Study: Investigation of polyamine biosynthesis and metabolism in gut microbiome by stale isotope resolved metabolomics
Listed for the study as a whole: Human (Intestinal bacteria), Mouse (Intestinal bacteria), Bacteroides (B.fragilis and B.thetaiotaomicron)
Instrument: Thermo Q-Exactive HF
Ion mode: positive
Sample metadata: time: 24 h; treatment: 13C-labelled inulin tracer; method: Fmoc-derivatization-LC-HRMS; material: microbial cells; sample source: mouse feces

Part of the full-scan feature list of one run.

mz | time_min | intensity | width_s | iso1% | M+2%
130.1540 | 7.96 | 3.0e6 | 6 | - | -
373.3028 | 7.96 | 2.4e6 | 8 | 26 | -
191.0850 | 7.96 | 1.0e6 | 4 | 23 | -
180.0802 | 7.96 | 7.3e5 | 7 | - | -
165.0544 | 7.97 | 4.1e6 | 5 | 11 | -
130.1548 | 7.97 | 2.8e6 | 3 | - | -
262.0834 | 7.97 | 2.7e6 | 3 | 14 | -
180.0650 | 7.97 | 7.0e5 | 5 | - | -
397.1750 | 7.97 | 2.8e6 | 6 | 29 | -
123.0441 | 7.97 | 2.0e6 | 6 | - | -
226.0705 | 7.97 | 1.8e6 | 5 | 10 | -
119.0492 | 7.97 | 1.4e6 | 5 | - | -
121.0647 | 7.97 | 7.1e5 | 15 | - | -
240.1013 | 7.98 | 2.6e6 | 5 | 24 | -
147.0439 | 7.98 | 1.3e6 | 5 | - | -
360.1587 | 7.98 | 9.8e5 | 5 | 15 | -
165.0909 | 7.98 | 6.5e5 | 7 | - | -
369.2076 | 7.98 | 1.5e6 | 5 | 26 | -
130.1974 | 7.98 | 6.9e5 | 2 | - | -
101.0599 | 7.99 | 5.0e6 | 2 | - | -
214.1221 | 7.99 | 1.4e6 | 5 | - | -
421.1748 | 7.99 | 1.4e6 | 5 | 31 | -
130.1189 | 7.99 | 1.2e6 | 6 | - | -
367.2007 | 7.99 | 6.4e5 | 5 | - | -
426.1303 | 8.00 | 2.3e6 | 5 | 24 | -
391.1893 | 8.00 | 8.4e5 | 5 | - | -
127.1118 | 8.00 | 7.8e5 | 51 | - | -
99.0809 | 8.00 | 5.1e6 | 2 | 12 | -
181.0643 | 8.00 | 2.4e6 | 11 | 18 | -
419.1568 | 8.00 | 1.6e6 | 5 | 36 | -
118.0651 | 8.00 | 1.3e6 | 6 | - | -
88.1125 | 8.01 | 2.9e6 | 5 | - | -
226.0197 | 8.01 | 1.5e6 | 6 | - | -
224.1275 | 8.01 | 8.5e5 | 38 | - | -
295.2869 | 8.01 | 4.5e6 | 8 | 16 | -
448.0875 | 8.01 | 2.1e6 | 5 | - | -
400.2323 | 8.01 | 7.9e5 | 6 | - | -
179.0781 | 8.02 | 3.3e6 | 4 | - | -
130.1219 | 8.02 | 1.1e6 | 7 | - | -
391.2833 | 8.02 | 9.5e5 | 50 | - | -
136.0511 | 8.02 | 6.4e5 | 1 | - | -
130.1989 | 8.02 | 1.2e6 | 4 | - | -
179.1499 | 8.02 | 1.1e6 | 3 | - | -
332.1590 | 8.02 | 6.8e5 | 5 | - | -
179.0775 | 8.03 | 3.7e6 | 5 | - | -
405.1874 | 8.03 | 1.0e6 | 5 | 26 | -
92.0620 | 8.03 | 9.0e5 | 3 | - | -
470.0695 | 8.03 | 7.4e5 | 4 | - | -
137.0545 | 8.03 | 6.1e5 | 6 | - | -
130.1541 | 8.04 | 3.0e6 | 4 | - | -
217.1066 | 8.04 | 8.7e5 | 7 | - | -
93.0654 | 8.04 | 8.5e5 | 6 | - | -
88.0397 | 8.04 | 7.2e5 | 7 | - | -
131.1647 | 8.05 | 1.3e6 | 6 | - | -
130.1189 | 8.05 | 1.2e6 | 4 | - | -
268.1326 | 8.05 | 1.1e6 | 6 | 23 | -
555.0374 | 8.05 | 7.5e5 | 6 | 19 | -
135.0803 | 8.05 | 6.6e5 | 8 | - | -
350.0782 | 8.05 | 3.5e6 | 7 | 27 | 9
357.1801 | 8.05 | 2.6e6 | 12 | 30 | 10
115.1118 | 8.05 | 1.1e6 | 187 | - | -
92.0620 | 8.05 | 1.1e6 | 2 | - | -
383.2057 | 8.05 | 7.3e5 | 5 | - | -
343.1645 | 8.05 | 7.2e5 | 5 | - | -
623.2381 | 8.05 | 6.6e5 | 4 | 43 | -
101.0600 | 8.06 | 5.0e6 | 2 | - | -
89.0601 | 8.06 | 3.7e6 | 1 | - | -
91.0587 | 8.06 | 1.4e6 | 6 | - | -
337.1142 | 8.06 | 1.1e6 | 7 | - | -
113.0962 | 8.06 | 6.7e5 | 30 | - | -
83.0860 | 8.06 | 6.3e5 | 21 | - | -
315.1324 | 8.06 | 1.3e6 | 6 | - | -
95.0858 | 8.06 | 6.6e5 | 50 | - | -
332.3152 | 8.08 | 3.0e6 | 6 | 20 | -
81.0704 | 8.08 | 2.1e6 | 28 | - | -
304.2993 | 8.08 | 3.0e6 | 5 | 22 | -
118.0862 | 8.08 | 1.6e6 | 6 | - | -
130.1994 | 8.08 | 1.2e6 | 4 | - | -
441.2013 | 8.09 | 1.2e6 | 8 | 31 | -
130.1225 | 8.09 | 1.1e6 | 8 | - | -
495.1188 | 8.10 | 4.8e6 | 7 | 32 | 4
193.1009 | 8.10 | 1.5e6 | 5 | - | -
511.0928 | 8.10 | 6.9e5 | 4 | - | -
130.1541 | 8.10 | 3.3e6 | 7 | - | -
251.0690 | 8.10 | 2.3e6 | 5 | 10 | -
102.1280 | 8.12 | 4.4e6 | 9 | - | -
88.1125 | 8.13 | 3.4e6 | 7 | - | -
130.1545 | 8.13 | 3.2e6 | 7 | - | -
130.1984 | 8.13 | 1.3e6 | 5 | - | -
116.0527 | 8.13 | 2.0e6 | 17 | - | -
256.2992 | 8.13 | 1.1e6 | 9 | - | -
137.1321 | 8.13 | 1.0e6 | 52 | - | -
89.0601 | 8.15 | 3.5e6 | 4 | - | -
314.3047 | 8.16 | 1.8e6 | 8 | - | -
102.1282 | 8.17 | 3.3e6 | 2 | - | -
119.0896 | 8.17 | 1.6e6 | 6 | 7 | -
345.1703 | 8.17 | 1.3e6 | 7 | 17 | -
371.1957 | 8.17 | 6.8e5 | 9 | - | -
123.1029 | 8.17 | 6.7e5 | 6 | - | -
130.1544 | 8.18 | 3.7e6 | 5 | - | -
412.3201 | 8.18 | 3.0e6 | 6 | 30 | 8
378.1094 | 8.18 | 2.9e6 | 6 | - | -
701.2817 | 8.18 | 9.4e5 | 5 | - | -
443.1601 | 8.18 | 6.4e5 | 9 | 15 | -
385.2112 | 8.20 | 4.8e6 | 9 | 29 | -
322.1431 | 8.20 | 1.2e6 | 7 | 25 | -
102.1281 | 8.20 | 3.6e6 | 1 | - | -
144.0651 | 8.20 | 6.8e5 | 7 | - | -
88.1125 | 8.21 | 3.4e6 | 4 | - | -
379.1128 | 8.21 | 7.6e5 | 6 | - | -
508.2433 | 8.21 | 6.3e5 | 11 | 31 | -
130.1975 | 8.24 | 7.5e5 | 3 | - | -
172.1692 | 8.25 | 8.4e5 | 8 | - | -
98.5123 | 8.25 | 7.4e5 | 15 | - | -
159.0649 | 8.25 | 6.7e5 | 47 | - | -
130.1187 | 8.26 | 1.5e6 | 5 | 11 | -
226.1221 | 8.27 | 4.6e6 | 6 | 17 | -
116.0527 | 8.27 | 2.0e6 | 6 | - | -
213.0461 | 8.28 | 1.8e6 | 5 | - | -
411.1906 | 8.28 | 1.6e6 | 8 | - | -
121.1012 | 8.28 | 7.7e5 | 37 | - | -
130.1542 | 8.28 | 3.8e6 | 4 | - | -
183.0801 | 8.28 | 6.1e5 | 47 | - | -
130.1987 | 8.29 | 1.3e6 | 4 | - | -
130.1640 | 8.30 | 3.7e6 | 42 | - | -
116.0707 | 8.30 | 2.0e6 | 2 | - | -
79.0547 | 8.30 | 1.5e6 | 19 | - | -
130.1182 | 8.31 | 1.1e6 | 2 | - | -
438.2400 | 8.32 | 8.1e5 | 6 | 32 | -
130.1543 | 8.32 | 3.9e6 | 5 | - | -
874.4687 | 8.32 | 1.9e6 | 6 | 58 | 19
114.0914 | 8.33 | 2.6e6 | 3 | - | -
88.0761 | 8.33 | 6.2e5 | 38 | - | -
437.7383 | 8.33 | 1.5e6 | 5 | 17 | -
179.1061 | 8.33 | 6.1e5 | 7 | - | -
88.1125 | 8.34 | 3.3e6 | 1 | - | -
896.4507 | 8.35 | 1.1e6 | 6 | 60 | 16
114.0550 | 8.36 | 4.7e6 | 2 | - | -
89.0601 | 8.36 | 3.9e6 | 9 | 6 | -
131.1559 | 8.36 | 2.0e6 | 10 | - | -
177.0544 | 8.36 | 1.4e6 | 8 | - | -
161.0957 | 8.36 | 6.5e5 | 11 | - | -
101.0599 | 8.36 | 4.9e6 | 4 | - | -
88.1125 | 8.36 | 3.4e6 | 2 | - | -
104.0497 | 8.36 | 2.0e6 | 4 | - | -
455.2169 | 8.37 | 7.4e5 | 7 | - | -
89.0601 | 8.38 | 3.8e6 | 2 | 6 | -
117.0739 | 8.38 | 1.7e6 | 7 | - | -
374.3621 | 8.38 | 9.5e5 | 7 | - | -
330.3359 | 8.38 | 3.1e6 | 7 | 23 | -
294.1482 | 8.38 | 2.4e6 | 7 | 25 | -
384.1991 | 8.38 | 8.6e5 | 9 | - | -
114.0914 | 8.39 | 2.4e6 | 7 | - | -
697.2506 | 8.39 | 1.1e6 | 5 | 47 | 16
355.1643 | 8.39 | 7.7e5 | 5 | 25 | -
102.1279 | 8.40 | 3.9e6 | 5 | - | -
130.1643 | 8.40 | 3.0e6 | 3 | - | -
150.0265 | 8.40 | 1.3e6 | 50 | - | -
130.1190 | 8.40 | 1.2e6 | 2 | - | -
369.1802 | 8.40 | 7.0e5 | 8 | 28 | -
130.1541 | 8.40 | 3.5e6 | 5 | - | -
161.0635 | 8.40 | 1.8e6 | 7 | 14 | -
88.1125 | 8.41 | 3.4e6 | 4 | - | -
376.0937 | 8.41 | 1.9e6 | 8 | 26 | 23
383.1956 | 8.41 | 3.4e6 | 9 | - | -
351.1695 | 8.42 | 2.4e6 | 6 | 28 | -
130.1219 | 8.42 | 1.1e6 | 10 | - | -
130.1640 | 8.42 | 3.5e6 | 6 | - | -
130.1995 | 8.42 | 1.2e6 | 3 | - | -
122.0269 | 8.42 | 9.3e5 | 6 | - | -
286.3098 | 8.44 | 7.9e5 | 7 | - | -
344.0943 | 8.45 | 6.1e5 | 7 | - | -
195.0801 | 8.46 | 1.0e6 | 5 | 19 | -
149.0957 | 8.46 | 6.3e5 | 6 | - | -
130.1979 | 8.47 | 1.2e6 | 3 | 12 | -
415.2101 | 8.47 | 1.1e6 | 5 | - | -
209.0593 | 8.48 | 4.2e6 | 5 | 16 | -
148.0601 | 8.48 | 2.8e6 | 1 | - | -
104.0708 | 8.48 | 1.4e6 | 4 | - | -
130.1542 | 8.49 | 3.8e6 | 8 | - | -
88.1125 | 8.49 | 3.6e6 | 20 | - | -
130.1544 | 8.49 | 4.4e6 | 8 | - | -
241.0853 | 8.49 | 7.6e5 | 4 | - | -
130.1188 | 8.50 | 1.5e6 | 4 | 11 | -
130.1634 | 8.51 | 3.5e6 | 17 | - | -
130.1220 | 8.52 | 9.2e5 | 8 | - | -
105.0337 | 8.53 | 1.4e6 | 5 | - | -
130.1990 | 8.53 | 1.4e6 | 4 | - | -
402.1731 | 8.53 | 7.5e5 | 2 | - | -
196.0754 | 8.53 | 7.3e5 | 5 | - | -
762.2325 | 8.53 | 7.1e5 | 4 | 24 | -
437.2059 | 8.53 | 6.2e5 | 5 | - | -
394.1158 | 8.53 | 1.5e6 | 13 | - | -
242.2835 | 8.53 | 1.1e6 | 7 | - | -
187.1113 | 8.54 | 3.4e6 | 5 | - | -
370.3197 | 8.55 | 9.6e5 | 2 | - | -
179.1493 | 8.55 | 9.1e5 | 3 | - | -
115.0460 | 8.55 | 7.3e5 | 7 | - | -
150.0644 | 8.56 | 8.9e5 | 4 | - | -
109.1012 | 8.56 | 6.1e5 | 2 | - | -
573.6613 | 8.57 | 1.9e6 | 5 | 63 | -
192.0405 | 8.57 | 1.4e6 | 3 | - | -
115.0061 | 8.57 | 1.3e6 | 2 | - | -
102.0915 | 8.57 | 1.0e6 | 2 | - | -
581.6479 | 8.57 | 6.5e5 | 2 | - | -
371.1056 | 8.58 | 1.0e6 | 7 | - | -
402.1730 | 8.58 | 9.6e5 | 4 | - | -
566.1747 | 8.58 | 9.1e5 | 4 | - | -
447.3462 | 8.58 | 8.2e5 | 7 | - | -
295.2869 | 8.59 | 4.1e6 | 6 | 19 | 49
193.0467 | 8.59 | 7.2e5 | 5 | - | -
401.1699 | 8.60 | 4.4e6 | 5 | - | -
294.1119 | 8.60 | 3.6e6 | 7 | 19 | -
160.0237 | 8.60 | 2.9e6 | 8 | - | -
194.0960 | 8.60 | 2.4e6 | 7 | - | -
92.5310 | 8.60 | 1.8e6 | 8 | - | -
373.3026 | 8.60 | 1.8e6 | 9 | - | -
165.0695 | 8.60 | 1.8e6 | 9 | - | -
212.1064 | 8.60 | 1.4e6 | 9 | - | -
89.0601 | 8.60 | 4.1e6 | 16 | - | -
429.2007 | 8.60 | 7.9e5 | 6 | - | -
574.1629 | 8.61 | 1.7e6 | 2 | - | -
137.1322 | 8.61 | 9.7e5 | 2 | - | -
756.2739 | 8.62 | 1.2e6 | 7 | 56 | -
115.0349 | 8.63 | 4.0e6 | 4 | - | -
130.1987 | 8.63 | 1.2e6 | 6 | - | -
281.0502 | 8.63 | 8.5e5 | 1 | - | -
387.1281 | 8.63 | 7.1e5 | 3 | - | -
130.1542 | 8.63 | 3.2e6 | 7 | - | -
179.0772 | 8.63 | 3.1e6 | 5 | - | -
344.3150 | 8.63 | 1.8e6 | 5 | - | -
391.2833 | 8.63 | 9.2e5 | 135 | - | -
328.1442 | 8.64 | 1.1e6 | 3 | - | -
115.0056 | 8.64 | 1.1e6 | 3 | - | -
177.0696 | 8.64 | 9.7e5 | 7 | - | -
179.0202 | 8.64 | 9.0e5 | 3 | - | -
121.1012 | 8.64 | 8.1e5 | 1 | - | -
91.9867 | 8.64 | 7.7e5 | 3 | - | -
192.0594 | 8.64 | 1.3e6 | 4 | - | -
294.1482 | 8.65 | 9.8e5 | 3 | - | -
113.0963 | 8.66 | 6.8e5 | 2 | - | -
130.1189 | 8.67 | 1.3e6 | 3 | - | -
95.0858 | 8.67 | 6.9e5 | 5 | - | -
104.0496 | 8.67 | 2.3e6 | 3 | - | -
130.1538 | 8.68 | 4.1e6 | 4 | - | -
239.0697 | 8.68 | 1.6e6 | 6 | - | -
607.3114 | 8.68 | 9.8e5 | 3 | - | -
181.0643 | 8.68 | 2.9e6 | 9 | 12 | -
761.2296 | 8.68 | 1.7e6 | 13 | 54 | -
81.0704 | 8.70 | 2.1e6 | 45 | - | -
130.1227 | 8.70 | 1.1e6 | 4 | - | -
131.1559 | 8.71 | 2.3e6 | 18 | - | -
91.0393 | 8.71 | 1.7e6 | 11 | - | -
130.1207 | 8.71 | 1.2e6 | 5 | - | -
137.0595 | 8.71 | 8.5e5 | 53 | - | -
130.1542 | 8.73 | 3.4e6 | 6 | - | -
89.0601 | 8.75 | 3.7e6 | 1 | - | -
425.2060 | 8.75 | 9.2e5 | 8 | - | -
101.0599 | 8.75 | 5.0e6 | 3 | - | -
88.1125 | 8.76 | 3.8e6 | 6 | - | -
195.1376 | 8.78 | 1.6e6 | 6 | - | -
95.0858 | 8.78 | 6.1e5 | 46 | - | -
131.1645 | 8.79 | 1.5e6 | 18 | - | -
445.2113 | 8.79 | 1.1e6 | 7 | - | -
114.0914 | 8.79 | 2.4e6 | 26 | - | -
194.0478 | 8.80 | 1.0e6 | 5 | - | -
130.1640 | 8.80 | 3.4e6 | 16 | 9 | -
133.0314 | 8.80 | 2.5e6 | 6 | 9 | 8
394.1073 | 8.80 | 2.1e6 | 5 | - | -
271.0781 | 8.80 | 9.2e5 | 6 | - | -
89.0601 | 8.81 | 3.9e6 | 5 | - | -
104.0530 | 8.81 | 6.1e5 | 6 | - | -
130.1544 | 8.82 | 4.2e6 | 8 | - | -
101.0599 | 8.83 | 4.9e6 | 8 | - | -
130.1541 | 8.83 | 4.2e6 | 7 | - | -
104.0497 | 8.83 | 2.3e6 | 3 | 7 | -
130.1201 | 8.84 | 1.2e6 | 3 | - | -
389.1515 | 8.84 | 7.0e5 | 4 | - | -
113.0962 | 8.84 | 6.1e5 | 45 | - | -
131.1559 | 8.85 | 2.1e6 | 8 | - | -
118.0863 | 8.87 | 3.8e6 | 2 | - | -
130.1989 | 8.88 | 1.5e6 | 14 | - | -
397.2001 | 8.89 | 7.1e5 | 6 | - | -
116.1071 | 8.89 | 6.5e5 | 45 | - | -
460.2685 | 8.89 | 4.7e6 | 8 | 28 | 6
281.1378 | 8.89 | 2.5e6 | 7 | 18 | -
446.2528 | 8.89 | 9.7e5 | 7 | 34 | -
102.1280 | 8.90 | 4.3e6 | 5 | - | -
88.1125 | 8.90 | 3.7e6 | 9 | - | -
130.1188 | 8.90 | 1.4e6 | 3 | 8 | -
846.4403 | 8.90 | 6.4e5 | 5 | 57 | -
101.0600 | 8.91 | 4.9e6 | 1 | - | -
135.0803 | 8.91 | 1.7e6 | 8 | - | -
121.1012 | 8.91 | 7.3e5 | 25 | - | -
434.2434 | 8.92 | 1.0e6 | 6 | 8 | -
295.1170 | 8.92 | 8.5e5 | 6 | 11 | -
98.0603 | 8.92 | 1.2e6 | 7 | - | -
451.2218 | 8.93 | 1.5e6 | 6 | 28 | -
130.1214 | 8.93 | 1.2e6 | 7 | - | -
101.0600 | 8.93 | 5.1e6 | 2 | - | -
453.1665 | 8.93 | 3.2e6 | 5 | 25 | -
851.3954 | 8.93 | 6.4e5 | 4 | 70 | -
473.2040 | 8.94 | 9.1e5 | 3 | 24 | -
130.1544 | 8.95 | 4.5e6 | 6 | - | -
357.1801 | 8.95 | 3.8e6 | 7 | 21 | -
378.1093 | 8.95 | 1.1e6 | 8 | - | -
101.0600 | 8.96 | 4.6e6 | 6 | - | -
178.0774 | 8.96 | 1.9e6 | 8 | - | -
296.1640 | 8.96 | 1.2e6 | 7 | - | -
116.0527 | 8.96 | 2.1e6 | 24 | - | -
148.0601 | 8.97 | 3.7e6 | 7 | 6 | -
149.9771 | 8.97 | 7.3e5 | 115 | - | -
348.1199 | 8.97 | 1.9e6 | 7 | 31 | -
130.1988 | 8.97 | 1.5e6 | 8 | - | -
337.2002 | 8.97 | 6.4e5 | 7 | - | -
116.0707 | 8.98 | 5.1e6 | 3 | - | -
102.1280 | 8.99 | 3.9e6 | 4 | - | -
385.2113 | 8.99 | 9.2e5 | 7 | - | -
130.1548 | 8.99 | 4.0e6 | 3 | - | -
371.1957 | 9.00 | 1.7e6 | 6 | - | -
88.1125 | 9.01 | 3.6e6 | 2 | - | -
102.1279 | 9.01 | 4.1e6 | 2 | - | -
130.1185 | 9.02 | 1.4e6 | 5 | - | -
89.0601 | 9.04 | 3.4e6 | 2 | - | -
183.0801 | 9.04 | 2.7e6 | 9 | 17 | -
393.1129 | 9.05 | 6.4e5 | 9 | - | -
114.0914 | 9.05 | 2.4e6 | 17 | - | -
88.1125 | 9.07 | 3.6e6 | 5 | - | -
129.1274 | 9.07 | 1.8e6 | 8 | - | -
111.1169 | 9.07 | 1.3e6 | 8 | - | -
406.1250 | 9.07 | 8.3e5 | 4 | 26 | -
188.0703 | 9.07 | 7.0e5 | 4 | - | -
427.1644 | 9.08 | 2.3e6 | 6 | 30 | -
193.1009 | 9.08 | 1.5e6 | 5 | - | -
449.1461 | 9.08 | 6.7e5 | 5 | - | -
376.0572 | 9.08 | 3.0e6 | 8 | 24 | -
295.2869 | 9.08 | 1.1e6 | 7 | 26 | 37
378.0938 | 9.08 | 7.1e5 | 8 | - | -
101.0599 | 9.09 | 4.6e6 | 4 | - | -
87.0445 | 9.09 | 7.1e5 | 29 | - | -
121.1012 | 9.09 | 6.5e5 | 18 | - | -
137.1320 | 9.09 | 9.5e5 | 96 | - | -
89.0601 | 9.10 | 3.7e6 | 4 | - | -
104.0497 | 9.10 | 2.3e6 | 3 | - | -
130.1182 | 9.10 | 1.3e6 | 3 | - | -
198.1849 | 9.10 | 6.5e5 | 6 | - | -
361.0867 | 9.11 | 2.4e6 | 5 | - | -
131.1559 | 9.11 | 2.2e6 | 11 | - | -
383.1591 | 9.11 | 1.4e6 | 9 | - | -
121.0647 | 9.11 | 8.4e5 | 10 | - | -
316.0938 | 9.11 | 8.2e5 | 5 | - | -
130.1641 | 9.11 | 4.2e6 | 23 | 9 | -
116.0342 | 9.11 | 2.2e6 | 7 | - | -
89.0601 | 9.12 | 4.1e6 | 3 | - | -
87.0809 | 9.12 | 7.9e5 | 83 | - | -
88.1125 | 9.14 | 3.6e6 | 3 | - | -
358.3670 | 9.15 | 1.8e6 | 7 | - | -
89.0601 | 9.16 | 3.4e6 | 2 | - | -
116.0527 | 9.16 | 1.9e6 | 3 | - | -
91.0393 | 9.16 | 1.6e6 | 44 | - | -
79.0547 | 9.16 | 1.5e6 | 87 | - | -
102.1279 | 9.18 | 4.3e6 | 8 | - | -
88.1125 | 9.18 | 3.9e6 | 7 | - | -
88.0761 | 9.19 | 6.3e5 | 58 | - | -
88.1126 | 9.19 | 3.3e6 | 2 | - | -
241.0853 | 9.20 | 7.0e5 | 6 | - | -
114.0914 | 9.21 | 2.4e6 | 3 | - | -
440.4089 | 9.21 | 1.7e6 | 6 | - | -
89.0602 | 9.22 | 3.4e6 | 2 | - | -
101.0599 | 9.23 | 4.6e6 | 4 | - | -
116.0527 | 9.23 | 1.7e6 | 3 | - | -
302.2683 | 9.24 | 2.8e6 | 7 | 18 | -
80.0500 | 9.24 | 1.7e6 | 45 | - | -
89.0602 | 9.26 | 3.2e6 | 2 | - | -
227.2000 | 9.26 | 8.5e5 | 7 | 18 | -
163.0386 | 9.26 | 6.4e5 | 10 | - | -
102.1280 | 9.27 | 3.8e6 | 2 | - | -
224.1275 | 9.27 | 6.0e5 | 69 | - | -
81.0704 | 9.28 | 1.9e6 | 15 | - | -
102.1279 | 9.29 | 3.9e6 | 2 | - | -
89.0601 | 9.31 | 3.5e6 | 5 | - | -
120.0808 | 9.31 | 7.8e5 | 1 | - | -
102.1280 | 9.32 | 4.2e6 | 2 | - | -
88.1125 | 9.32 | 3.8e6 | 3 | - | -
130.1181 | 9.32 | 1.3e6 | 2 | 9 | -
116.0527 | 9.33 | 1.8e6 | 6 | - | -
101.0599 | 9.35 | 4.2e6 | 4 | - | -
111.1169 | 9.35 | 2.7e6 | 7 | 12 | -
199.1689 | 9.35 | 2.0e6 | 7 | 16 | 7
131.1559 | 9.36 | 2.1e6 | 3 | - | -
86.0968 | 9.36 | 1.3e6 | 2 | - | -
88.1125 | 9.37 | 4.1e6 | 4 | - | -
372.3464 | 9.37 | 6.3e5 | 8 | - | -
388.1534 | 9.37 | 4.8e6 | 6 | - | -
210.0756 | 9.38 | 1.4e6 | 6 | 11 | -
130.1190 | 9.38 | 1.4e6 | 4 | - | -
405.1799 | 9.38 | 1.3e6 | 5 | 25 | -
426.1092 | 9.38 | 6.0e5 | 6 | 17 | -
86.0968 | 9.39 | 3.0e6 | 1 | - | -
410.1353 | 9.39 | 2.8e6 | 6 | 26 | -
